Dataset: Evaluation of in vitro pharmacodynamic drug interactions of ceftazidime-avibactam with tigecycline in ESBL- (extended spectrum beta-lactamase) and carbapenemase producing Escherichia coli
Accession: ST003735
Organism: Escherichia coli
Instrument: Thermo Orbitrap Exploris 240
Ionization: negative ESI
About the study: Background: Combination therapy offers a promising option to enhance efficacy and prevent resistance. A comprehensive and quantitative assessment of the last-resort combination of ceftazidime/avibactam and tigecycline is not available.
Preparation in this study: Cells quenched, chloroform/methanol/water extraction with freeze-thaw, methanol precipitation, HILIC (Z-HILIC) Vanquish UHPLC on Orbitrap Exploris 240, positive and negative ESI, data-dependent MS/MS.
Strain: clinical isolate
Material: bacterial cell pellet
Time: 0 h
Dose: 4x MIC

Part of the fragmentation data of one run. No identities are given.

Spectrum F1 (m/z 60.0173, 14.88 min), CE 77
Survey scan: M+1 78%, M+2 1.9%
60.0173 999

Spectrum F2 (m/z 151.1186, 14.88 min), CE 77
151.1186 999
58.4491 28
81.6337 22
127.9299 22
63.6015 21
105.7965 21

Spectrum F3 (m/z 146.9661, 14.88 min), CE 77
61.9885 999
45.9936 58
116.9132 22

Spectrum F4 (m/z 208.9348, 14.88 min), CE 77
151.1187 999
66.2729 732
86.8221 605
49.0933 577
54.4729 573
109.6355 545
127.3173 537
61.5670 536
58.2434 518
79.7919 477

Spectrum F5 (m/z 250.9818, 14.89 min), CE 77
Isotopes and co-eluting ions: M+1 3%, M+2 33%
55.6078 999
162.4951 836
228.0230 778

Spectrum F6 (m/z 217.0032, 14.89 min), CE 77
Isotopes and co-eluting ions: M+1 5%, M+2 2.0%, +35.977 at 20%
59.0139 999
174.9928 300
217.0039 86
50.0216 45

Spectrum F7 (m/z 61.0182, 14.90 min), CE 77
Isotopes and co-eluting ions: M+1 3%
61.0182 999
60.9934 5

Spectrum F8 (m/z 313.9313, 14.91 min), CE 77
61.9885 999
196.4826 178
55.1948 163
122.4013 160
139.8198 136

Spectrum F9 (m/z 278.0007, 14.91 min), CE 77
68.3764 999
136.7485 968
177.1874 929
109.5787 903
101.9509 868
98.3448 858
50.2618 795

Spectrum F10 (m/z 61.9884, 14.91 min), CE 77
61.9885 999
45.9935 67

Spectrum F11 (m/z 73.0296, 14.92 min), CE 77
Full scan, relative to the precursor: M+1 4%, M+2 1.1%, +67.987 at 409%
73.0297 999
60.6372 35

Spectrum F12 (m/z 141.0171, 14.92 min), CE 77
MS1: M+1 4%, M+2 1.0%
59.0139 999

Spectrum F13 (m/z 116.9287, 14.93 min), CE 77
116.9288 999
99.9260 408
73.0297 143

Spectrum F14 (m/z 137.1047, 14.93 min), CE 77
137.1045 999
94.9807 200
63.9353 152
55.9896 139

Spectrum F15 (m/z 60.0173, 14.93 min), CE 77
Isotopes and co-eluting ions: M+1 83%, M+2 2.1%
60.0173 999

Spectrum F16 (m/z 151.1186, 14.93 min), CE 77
151.1186 999
70.1505 36
47.8701 36
62.5848 32

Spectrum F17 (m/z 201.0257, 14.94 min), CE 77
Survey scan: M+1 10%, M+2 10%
59.0139 999
201.0251 68
144.1326 47
100.9887 47

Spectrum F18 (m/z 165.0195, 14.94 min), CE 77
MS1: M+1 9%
121.0300 999

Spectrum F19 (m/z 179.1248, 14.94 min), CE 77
136.0998 999
77.0135 131

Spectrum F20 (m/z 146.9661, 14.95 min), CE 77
61.9885 999
45.9935 40

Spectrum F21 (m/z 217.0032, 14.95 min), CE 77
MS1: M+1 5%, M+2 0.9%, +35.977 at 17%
59.0139 999
174.9923 385
217.0030 87
93.9096 48

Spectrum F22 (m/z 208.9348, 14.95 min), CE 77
151.1194 999
47.1261 487
78.3863 460
134.7417 454
58.8456 430

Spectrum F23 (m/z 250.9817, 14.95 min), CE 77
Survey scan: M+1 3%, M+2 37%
111.5496 999
72.0415 983
109.8900 855

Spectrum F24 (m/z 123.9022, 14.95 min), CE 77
123.9022 999
43.6497 85
48.1519 84
102.3436 84
45.2147 83
41.1662 76
41.5966 75

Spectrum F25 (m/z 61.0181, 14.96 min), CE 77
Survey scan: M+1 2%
61.0182 999
60.9931 6

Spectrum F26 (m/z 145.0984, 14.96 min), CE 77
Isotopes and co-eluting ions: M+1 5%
145.0985 999
118.0412 93

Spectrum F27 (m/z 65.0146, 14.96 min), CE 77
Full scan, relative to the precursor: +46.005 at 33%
65.0146 999
62.2206 55

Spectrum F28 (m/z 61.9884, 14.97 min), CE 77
61.9885 999
45.9935 63

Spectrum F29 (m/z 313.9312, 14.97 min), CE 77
61.9885 999
287.3220 155
55.5298 154
161.4624 152
131.4877 146
117.1823 140
110.2379 134
83.0389 132
51.2792 131

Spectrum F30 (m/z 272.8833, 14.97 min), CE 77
116.9288 999
99.9257 327
212.4639 71
163.3459 69
54.7639 68
55.8962 67
113.1737 67
88.3674 62
118.7892 61
